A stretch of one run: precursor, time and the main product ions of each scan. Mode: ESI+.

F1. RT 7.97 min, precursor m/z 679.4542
[140.041,8]
[175.088,11]
[177.065,9]
[191.083,9]
[200.936,9]
[203.088,11]
[231.118,14]
[245.134,11]
[259.151,9]
[301.161,9]
[311.186,9]
[313.203,10]
[317.161,8]
[325.203,9]
[327.219,9]
[329.199,15]
[341.201,35]
[342.204,12]
[343.178,14]
[343.216,60]
[344.222,10]
[357.195,70]
[358.199,21]
[359.207,38]
[360.215,19]
[373.191,67]
[374.196,24]
[375.206,100]
[376.210,23]
[381.290,11]
[591.393,8]
[659.423,14]
[661.436,11]
[676.434,16]
[677.443,93]
[679.462,61]

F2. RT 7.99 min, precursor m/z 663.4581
[217.103,4]
[233.137,5]
[245.137,10]
[259.154,7]
[287.146,5]
[297.208,29]
[298.213,7]
[325.205,6]
[327.216,11]
[329.204,5]
[341.197,36]
[342.200,4]
[343.179,8]
[343.215,14]
[344.221,4]
[357.194,71]
[358.198,23]
[359.210,70]
[360.213,14]
[361.188,5]
[361.223,8]
[373.191,5]
[375.212,6]
[509.363,5]
[523.364,4]
[603.406,5]
[605.402,5]
[615.434,10]
[616.439,5]
[631.448,5]
[643.437,5]
[645.443,12]
[646.454,11]
[660.433,15]
[661.445,100]
[663.458,91]

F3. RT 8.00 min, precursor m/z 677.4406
[147.093,8]
[163.051,11]
[189.069,7]
[195.083,8]
[259.152,8]
[273.135,7]
[287.152,8]
[288.154,7]
[301.163,13]
[325.200,14]
[327.176,8]
[327.221,20]
[341.199,38]
[342.207,12]
[343.219,28]
[344.215,10]
[345.190,9]
[355.181,12]
[357.194,52]
[358.198,22]
[359.211,27]
[371.173,29]
[371.220,13]
[373.188,46]
[373.227,32]
[374.199,15]
[374.236,15]
[375.206,68]
[376.210,24]
[495.335,9]
[619.433,7]
[636.424,9]
[661.441,9]
[674.449,8]
[675.430,40]
[677.440,100]

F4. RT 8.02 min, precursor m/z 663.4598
[175.090,4]
[249.134,4]
[257.133,4]
[259.146,5]
[301.165,4]
[313.202,11]
[317.199,6]
[326.207,6]
[327.184,5]
[327.222,4]
[333.205,4]
[339.191,5]
[341.196,15]
[343.183,8]
[343.214,11]
[356.184,5]
[357.196,59]
[358.199,15]
[359.209,40]
[360.212,4]
[361.193,7]
[425.301,4]
[465.328,4]
[495.285,4]
[523.371,4]
[563.395,4]
[575.401,4]
[577.381,5]
[615.432,7]
[616.441,5]
[617.434,4]
[645.446,9]
[646.453,5]
[660.433,14]
[661.446,100]
[663.458,76]

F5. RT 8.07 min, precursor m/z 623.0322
[269.922,4]
[289.929,6]
[331.946,9]
[351.951,6]
[393.963,16]
[413.971,10]
[415.966,10]
[455.984,14]
[457.977,5]
[475.991,21]
[477.987,33]
[540.005,83]
[541.007,10]
[558.016,23]
[623.032,100]

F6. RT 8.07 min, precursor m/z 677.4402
[177.068,9]
[200.938,7]
[201.069,7]
[219.081,11]
[245.136,16]
[247.111,10]
[259.147,9]
[299.148,7]
[303.179,12]
[313.169,8]
[315.184,11]
[327.216,9]
[329.199,11]
[339.186,7]
[340.192,7]
[341.200,73]
[342.206,10]
[343.215,60]
[344.220,24]
[345.192,17]
[355.183,13]
[357.197,48]
[358.197,12]
[359.213,19]
[360.208,8]
[361.192,8]
[371.177,11]
[371.213,11]
[373.190,56]
[374.192,17]
[375.170,8]
[375.208,58]
[376.211,14]
[391.208,8]
[675.424,49]
[677.442,100]

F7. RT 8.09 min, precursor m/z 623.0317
[289.931,6]
[331.943,9]
[351.950,7]
[353.949,4]
[393.963,18]
[413.971,11]
[415.966,12]
[455.983,17]
[457.976,4]
[475.990,18]
[477.986,29]
[540.004,82]
[541.007,10]
[558.016,29]
[623.032,100]

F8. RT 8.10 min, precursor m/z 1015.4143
[141.073,1]
[149.074,1]
[247.090,1]
[358.197,1]
[390.191,1]
[661.452,1]
[707.410,1]
[709.420,1]
[711.440,1]
[867.403,1]
[1013.668,1]
[1015.416,100]

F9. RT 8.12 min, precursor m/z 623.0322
[245.923,4]
[289.930,7]
[290.916,5]
[331.944,8]
[351.953,6]
[393.963,17]
[395.957,4]
[413.970,10]
[415.967,10]
[455.981,14]
[457.979,5]
[475.990,16]
[477.986,31]
[478.985,4]
[540.003,75]
[541.007,10]
[558.015,27]
[623.032,100]

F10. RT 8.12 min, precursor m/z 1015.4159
[177.069,4]
[209.114,3]
[219.113,3]
[257.132,4]
[329.160,4]
[341.197,5]
[359.210,6]
[373.188,3]
[389.188,3]
[433.128,3]
[656.047,3]
[663.464,4]
[677.424,3]
[694.413,4]
[709.421,3]
[1013.691,5]
[1015.416,100]

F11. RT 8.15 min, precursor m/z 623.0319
[289.932,4]
[331.942,9]
[349.954,4]
[351.950,7]
[353.947,6]
[393.963,15]
[413.970,12]
[415.967,10]
[455.983,15]
[457.980,6]
[475.989,15]
[477.985,30]
[540.005,83]
[541.006,9]
[558.015,29]
[623.032,100]

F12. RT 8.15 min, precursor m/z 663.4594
[109.071,4]
[163.051,6]
[245.136,9]
[273.135,4]
[285.171,4]
[287.149,10]
[288.152,5]
[311.195,4]
[315.214,6]
[325.204,5]
[339.219,4]
[341.200,22]
[342.206,4]
[343.214,25]
[344.215,5]
[355.177,5]
[356.182,4]
[357.194,56]
[358.204,8]
[359.210,36]
[360.214,4]
[361.222,6]
[373.188,12]
[375.206,18]
[559.377,4]
[577.395,4]
[603.402,4]
[617.412,5]
[617.456,7]
[622.030,5]
[643.428,5]
[645.443,7]
[649.457,4]
[660.427,17]
[661.444,84]
[663.460,100]

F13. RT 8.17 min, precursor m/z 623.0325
[269.922,4]
[289.933,5]
[331.944,7]
[351.950,6]
[393.962,16]
[413.971,9]
[415.968,8]
[455.981,11]
[475.990,14]
[477.985,27]
[540.003,71]
[541.008,10]
[558.014,25]
[623.031,100]

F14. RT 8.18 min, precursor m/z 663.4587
[133.075,5]
[151.085,5]
[163.051,6]
[164.054,4]
[229.135,4]
[245.134,5]
[287.148,13]
[299.154,4]
[311.286,5]
[315.184,6]
[315.219,9]
[325.207,11]
[327.216,6]
[328.224,5]
[341.201,42]
[342.203,7]
[343.215,22]
[344.217,9]
[357.193,60]
[358.201,18]
[359.209,90]
[360.210,16]
[371.208,4]
[373.193,7]
[375.206,26]
[376.205,8]
[377.216,4]
[391.199,5]
[451.274,5]
[619.439,4]
[622.033,6]
[643.446,6]
[645.457,5]
[660.435,16]
[661.446,92]
[663.456,100]

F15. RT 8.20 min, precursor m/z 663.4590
[184.868,4]
[219.116,5]
[231.119,6]
[245.134,10]
[259.152,13]
[287.148,7]
[288.137,4]
[301.170,5]
[311.290,4]
[315.178,5]
[315.221,5]
[325.202,5]
[327.223,9]
[329.201,6]
[339.182,5]
[341.200,41]
[342.197,6]
[343.216,41]
[345.190,5]
[345.228,4]
[357.198,48]
[358.201,13]
[359.210,100]
[360.215,23]
[361.188,6]
[373.189,15]
[375.205,13]
[376.209,6]
[393.215,4]
[481.325,5]
[622.036,5]
[645.449,6]
[660.431,26]
[660.480,5]
[661.444,77]
[663.460,50]

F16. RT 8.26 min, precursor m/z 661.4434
[141.063,5]
[184.868,10]
[189.066,5]
[192.090,5]
[243.131,5]
[243.156,5]
[251.109,5]
[261.132,8]
[299.148,6]
[299.194,6]
[302.206,5]
[315.185,7]
[325.204,10]
[326.205,7]
[328.223,8]
[339.190,8]
[341.198,34]
[342.200,7]
[343.185,7]
[343.217,20]
[344.216,6]
[355.178,85]
[356.180,22]
[357.196,71]
[358.194,10]
[359.211,42]
[360.211,11]
[373.189,10]
[374.194,5]
[375.206,14]
[615.425,7]
[617.446,5]
[645.458,8]
[658.409,5]
[659.428,49]
[661.448,100]

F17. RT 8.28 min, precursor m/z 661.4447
[147.091,5]
[150.042,5]
[184.869,5]
[187.127,5]
[195.081,5]
[197.077,5]
[229.140,6]
[231.118,5]
[242.116,5]
[245.139,6]
[287.152,7]
[325.199,7]
[327.219,9]
[339.184,11]
[341.199,42]
[342.203,10]
[343.214,24]
[345.200,5]
[345.233,5]
[355.179,77]
[356.182,13]
[357.195,69]
[358.198,14]
[359.210,60]
[360.217,14]
[361.197,5]
[373.189,12]
[375.213,5]
[493.316,6]
[509.345,6]
[601.390,5]
[615.435,5]
[617.460,5]
[658.427,6]
[659.431,58]
[661.446,100]

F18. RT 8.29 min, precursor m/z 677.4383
[107.055,7]
[139.044,8]
[147.093,11]
[163.047,10]
[200.929,11]
[275.147,8]
[285.135,8]
[287.145,15]
[301.162,8]
[325.207,8]
[327.183,8]
[327.218,9]
[328.226,7]
[329.202,8]
[337.178,7]
[339.201,8]
[340.186,7]
[341.201,28]
[342.203,9]
[343.177,7]
[343.215,71]
[344.221,14]
[357.197,22]
[359.212,28]
[371.211,100]
[372.213,29]
[373.190,52]
[373.223,24]
[374.195,15]
[374.232,9]
[375.200,11]
[376.217,11]
[661.454,7]
[674.407,10]
[675.456,61]
[677.448,78]

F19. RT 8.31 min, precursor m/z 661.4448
[217.137,8]
[273.133,7]
[287.140,7]
[309.206,9]
[311.191,9]
[313.200,9]
[315.174,6]
[325.198,7]
[329.208,11]
[339.184,9]
[341.201,66]
[342.203,15]
[343.181,7]
[343.215,38]
[344.214,7]
[345.194,8]
[345.232,9]
[355.180,34]
[356.181,7]
[357.193,83]
[358.202,21]
[359.212,41]
[360.221,8]
[371.175,6]
[373.185,12]
[375.203,18]
[389.185,9]
[493.330,7]
[521.361,9]
[575.362,6]
[615.449,7]
[617.455,23]
[641.417,6]
[645.455,9]
[659.428,43]
[661.443,100]

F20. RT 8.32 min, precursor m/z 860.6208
[72.038,5]
[104.077,46]
[181.092,6]
[184.051,26]
[184.870,12]
[185.058,6]
[200.931,6]
[277.132,7]
[291.112,6]
[297.016,7]
[327.218,7]
[343.198,6]
[358.202,6]
[464.352,6]
[482.358,73]
[483.358,32]
[484.363,6]
[499.337,6]
[544.318,10]
[588.278,5]
[842.610,13]
[856.795,6]
[858.484,6]
[858.557,5]
[858.603,8]
[860.618,100]

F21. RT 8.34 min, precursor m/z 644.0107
[121.074,7]
[135.093,8]
[160.064,7]
[162.077,8]
[184.867,11]
[217.140,6]
[243.156,9]
[257.132,21]
[264.248,9]
[311.138,7]
[325.208,12]
[327.220,20]
[339.178,7]
[341.198,23]
[343.177,100]
[343.215,18]
[344.183,8]
[346.773,8]
[357.197,13]
[358.192,16]
[482.292,7]
[500.479,9]
[502.492,16]
[515.380,13]
[521.512,8]
[601.453,15]
[627.439,18]
[629.437,6]
[641.419,26]
[642.412,13]

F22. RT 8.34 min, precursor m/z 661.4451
[106.007,5]
[132.958,4]
[135.091,5]
[148.060,8]
[149.111,5]
[150.042,4]
[165.069,4]
[284.802,7]
[315.183,5]
[315.218,10]
[325.204,12]
[327.184,5]
[327.219,13]
[329.201,5]
[339.181,7]
[341.200,32]
[342.204,12]
[343.214,44]
[344.218,7]
[345.194,5]
[355.178,14]
[356.191,8]
[357.194,100]
[358.203,22]
[359.210,28]
[360.210,4]
[373.188,6]
[393.210,4]
[465.322,5]
[614.423,4]
[617.450,9]
[641.413,7]
[645.443,7]
[658.428,9]
[659.430,47]
[661.446,91]

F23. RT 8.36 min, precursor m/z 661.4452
[79.988,5]
[163.052,13]
[173.072,5]
[179.085,5]
[189.067,5]
[269.172,5]
[273.131,7]
[299.148,8]
[301.155,5]
[315.215,7]
[325.203,21]
[327.219,17]
[339.186,10]
[341.201,40]
[342.202,8]
[343.183,8]
[343.218,59]
[344.219,15]
[345.198,15]
[355.179,23]
[357.195,100]
[358.196,20]
[359.210,41]
[371.177,6]
[374.192,5]
[375.201,16]
[615.436,7]
[617.438,6]
[618.451,7]
[643.414,6]
[644.438,6]
[645.444,11]
[646.447,6]
[658.413,8]
[659.428,49]
[661.445,80]

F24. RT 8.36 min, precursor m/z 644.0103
[161.069,3]
[177.065,3]
[181.063,4]
[184.870,4]
[204.037,4]
[213.147,3]
[233.131,3]
[242.829,3]
[262.237,5]
[264.253,5]
[271.155,3]
[311.181,3]
[314.219,3]
[323.191,3]
[325.205,4]
[327.217,14]
[328.222,3]
[329.205,3]
[341.168,5]
[341.200,11]
[342.200,5]
[343.178,100]
[344.182,20]
[346.783,5]
[357.193,5]
[359.180,3]
[424.767,3]
[502.499,7]
[515.383,3]
[518.504,3]
[522.516,3]
[627.443,5]
[629.458,3]
[641.411,7]
[642.424,3]
[644.014,4]

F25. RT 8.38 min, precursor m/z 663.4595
[175.094,4]
[177.062,4]
[184.869,5]
[191.043,3]
[191.087,3]
[203.089,5]
[231.115,3]
[245.134,5]
[257.140,3]
[259.154,3]
[271.149,3]
[301.163,4]
[327.218,4]
[341.156,3]
[341.202,11]
[342.203,5]
[343.216,25]
[344.179,3]
[344.222,9]
[345.192,3]
[356.186,3]
[357.195,23]
[358.199,6]
[359.209,19]
[373.191,11]
[374.199,3]
[375.210,3]
[391.190,4]
[521.357,4]
[617.454,6]
[618.461,4]
[645.451,6]
[660.441,8]
[661.351,4]
[661.449,48]
[663.458,100]

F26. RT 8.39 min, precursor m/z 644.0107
[135.089,14]
[147.089,11]
[163.054,10]
[179.121,11]
[209.062,15]
[243.111,10]
[254.106,9]
[265.261,9]
[283.153,8]
[283.251,13]
[284.802,13]
[297.203,8]
[309.128,11]
[323.188,14]
[325.196,12]
[326.212,11]
[327.218,35]
[339.180,10]
[341.198,24]
[343.179,100]
[344.180,12]
[357.196,16]
[358.204,10]
[361.226,17]
[389.264,14]
[502.492,11]
[503.499,8]
[520.503,9]
[527.410,9]
[601.448,12]
[625.441,9]
[627.436,27]
[628.450,10]
[641.413,21]
[642.427,26]
[644.015,26]

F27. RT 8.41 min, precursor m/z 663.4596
[184.873,7]
[204.088,7]
[219.119,6]
[245.137,8]
[287.147,7]
[288.163,6]
[299.148,6]
[299.194,5]
[326.209,5]
[327.219,11]
[328.227,7]
[340.188,5]
[341.197,29]
[342.205,13]
[343.179,12]
[343.217,52]
[344.215,14]
[345.191,5]
[357.195,38]
[358.195,11]
[359.211,28]
[360.210,10]
[361.218,6]
[373.192,14]
[375.204,5]
[523.373,6]
[615.445,11]
[617.448,5]
[619.428,12]
[620.442,6]
[622.023,5]
[643.438,7]
[646.454,6]
[660.441,10]
[661.445,80]
[663.461,100]

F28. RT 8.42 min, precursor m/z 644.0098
[107.058,20]
[123.015,21]
[147.089,24]
[160.096,22]
[173.110,37]
[179.031,21]
[184.867,86]
[244.169,23]
[262.244,21]
[291.143,27]
[327.214,37]
[329.218,21]
[341.199,100]
[342.206,29]
[343.178,92]
[345.204,25]
[346.784,26]
[393.251,21]
[502.500,30]
[518.481,27]
[520.507,46]
[561.402,26]
[599.449,36]
[627.440,34]
[641.418,68]
[642.426,62]
[644.014,40]

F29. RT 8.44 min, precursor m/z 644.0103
[147.058,5]
[161.069,13]
[162.079,5]
[184.868,9]
[188.100,5]
[191.092,5]
[264.255,6]
[265.091,7]
[297.207,9]
[323.187,37]
[324.190,6]
[327.219,29]
[328.224,7]
[329.195,5]
[339.181,5]
[341.199,100]
[342.203,31]
[343.211,9]
[346.774,7]
[347.774,5]
[357.202,7]
[358.196,6]
[377.178,5]
[377.210,6]
[409.262,8]
[502.499,10]
[503.515,6]
[505.371,8]
[520.500,7]
[561.403,7]
[599.448,11]
[601.424,7]
[627.436,9]
[641.424,15]
[642.425,32]
[644.014,22]

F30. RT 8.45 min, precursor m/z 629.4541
[119.057,3]
[120.026,4]
[137.073,4]
[161.070,3]
[165.063,2]
[184.869,4]
[215.169,3]
[233.140,3]
[237.096,3]
[239.111,3]
[243.124,3]
[253.088,3]
[269.090,3]
[325.202,5]
[327.186,3]
[327.217,4]
[329.157,4]
[329.190,3]
[341.197,4]
[545.392,3]
[567.418,3]
[569.403,3]
[626.371,3]
[627.438,10]
[629.454,100]

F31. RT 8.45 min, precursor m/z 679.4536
[163.050,7]
[177.068,7]
[217.100,8]
[245.139,9]
[259.158,16]
[289.139,8]
[300.156,7]
[301.139,8]
[315.216,7]
[325.204,8]
[327.211,7]
[329.197,9]
[341.197,28]
[342.201,12]
[343.214,100]
[344.219,23]
[345.193,15]
[345.234,12]
[357.194,17]
[358.201,11]
[359.174,8]
[359.209,25]
[360.213,8]
[361.236,12]
[371.216,10]
[373.193,20]
[374.198,12]
[375.206,25]
[376.209,12]
[398.227,7]
[631.440,10]
[633.451,9]
[659.435,11]
[663.455,7]
[676.454,17]
[677.443,69]

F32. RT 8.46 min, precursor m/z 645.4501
[204.089,3]
[297.207,5]
[323.187,48]
[324.189,13]
[325.204,4]
[326.210,2]
[327.219,27]
[328.223,9]
[329.228,2]
[339.184,3]
[341.199,100]
[342.203,25]
[343.213,8]
[357.195,3]
[517.403,2]
[561.397,2]
[601.468,3]
[642.419,4]
[643.436,21]
[645.448,47]

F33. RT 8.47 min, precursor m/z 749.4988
[140.989,10]
[148.060,2]
[163.051,2]
[177.069,4]
[184.053,14]
[184.867,2]
[185.111,2]
[284.799,3]
[327.220,100]
[328.222,23]
[329.225,5]
[339.175,3]
[343.211,3]
[345.228,2]
[361.259,3]
[362.267,3]
[363.169,2]
[399.257,3]
[437.192,4]
[442.254,2]
[445.249,15]
[446.252,5]
[713.460,2]
[746.493,3]
[747.516,2]
[749.500,4]

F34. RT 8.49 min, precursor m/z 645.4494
[121.073,4]
[137.032,5]
[145.079,3]
[161.111,4]
[184.869,5]
[245.139,4]
[264.256,4]
[297.208,4]
[313.203,3]
[323.189,28]
[324.183,4]
[325.201,3]
[327.216,12]
[328.219,5]
[339.188,6]
[341.198,71]
[342.203,16]
[343.178,7]
[343.214,17]
[344.215,3]
[346.783,3]
[357.194,4]
[359.208,5]
[377.190,3]
[479.347,5]
[502.488,5]
[520.502,6]
[521.359,4]
[522.513,3]
[561.383,4]
[564.417,4]
[627.451,3]
[629.456,3]
[642.471,3]
[643.433,40]
[645.447,100]

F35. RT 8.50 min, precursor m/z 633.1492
[95.016,1]
[107.054,1]
[124.011,1]
[137.068,1]
[147.092,1]
[177.069,1]
[189.068,1]
[195.081,1]
[224.048,1]
[235.115,1]
[266.112,1]
[270.979,1]
[277.199,1]
[284.802,1]
[329.200,1]
[343.216,1]
[345.202,1]
[346.774,1]
[371.142,1]
[465.300,1]
[465.364,1]
[575.410,1]
[629.403,1]
[630.457,5]
[631.369,1]
[631.467,10]
[633.150,100]

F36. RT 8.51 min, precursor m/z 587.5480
[105.039,3]
[121.072,3]
[137.106,2]
[147.094,3]
[153.067,3]
[159.092,4]
[173.110,2]
[178.105,2]
[184.867,2]
[185.109,3]
[191.120,2]
[225.153,2]
[242.826,2]
[284.797,3]
[301.137,2]
[311.222,3]
[320.852,4]
[325.157,3]
[558.018,10]
[584.631,2]
[585.443,2]
[586.046,4]
[587.548,100]

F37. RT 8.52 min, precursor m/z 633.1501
[80.918,1]
[135.090,1]
[162.882,1]
[184.871,1]
[193.064,1]
[200.931,1]
[201.141,1]
[269.215,1]
[284.798,1]
[357.060,1]
[589.421,1]
[630.458,2]
[631.466,4]
[633.150,100]

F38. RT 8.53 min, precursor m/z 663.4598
[123.087,6]
[150.041,6]
[175.087,6]
[217.103,6]
[241.140,9]
[284.802,9]
[287.146,7]
[299.147,6]
[301.175,9]
[301.206,8]
[313.209,7]
[318.160,6]
[326.213,9]
[327.176,10]
[327.217,11]
[329.203,6]
[341.199,40]
[342.206,12]
[343.183,8]
[343.216,83]
[344.219,21]
[345.200,9]
[346.777,7]
[357.193,54]
[358.197,13]
[359.207,27]
[360.216,7]
[361.218,7]
[373.193,16]
[375.205,11]
[617.450,8]
[619.464,8]
[645.442,18]
[660.439,16]
[661.447,80]
[663.458,100]

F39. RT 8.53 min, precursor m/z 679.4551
[107.937,7]
[181.065,6]
[184.868,17]
[217.099,19]
[223.097,7]
[242.832,7]
[249.088,6]
[315.219,6]
[319.221,7]
[325.198,8]
[327.219,7]
[339.184,9]
[339.217,6]
[341.201,37]
[343.215,100]
[344.218,10]
[345.203,22]
[346.777,7]
[357.196,17]
[359.210,12]
[373.192,10]
[373.226,20]
[374.195,6]
[375.162,6]
[375.203,14]
[376.210,7]
[389.187,8]
[392.186,6]
[477.296,7]
[619.419,6]
[631.443,7]
[659.420,7]
[660.455,8]
[661.438,7]
[676.460,24]
[677.465,36]

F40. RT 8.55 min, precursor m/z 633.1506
[149.105,3]
[184.867,4]
[197.058,2]
[203.123,2]
[209.060,2]
[233.094,2]
[265.163,2]
[281.049,2]
[285.214,2]
[327.210,2]
[329.202,2]
[330.196,2]
[345.162,2]
[629.443,2]
[630.463,11]
[631.268,1]
[631.460,17]
[633.151,100]

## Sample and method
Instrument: maXis
Preparation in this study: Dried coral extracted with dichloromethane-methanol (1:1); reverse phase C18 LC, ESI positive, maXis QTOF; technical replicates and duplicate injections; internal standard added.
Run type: standard
Material: cembrane diterpene reference compounds
Extract: dichloromethane-methanol (1:1)
Method: C18 reverse phase, ESI positive, maXis
Dataset: Sarcophyton coral samples from Palau
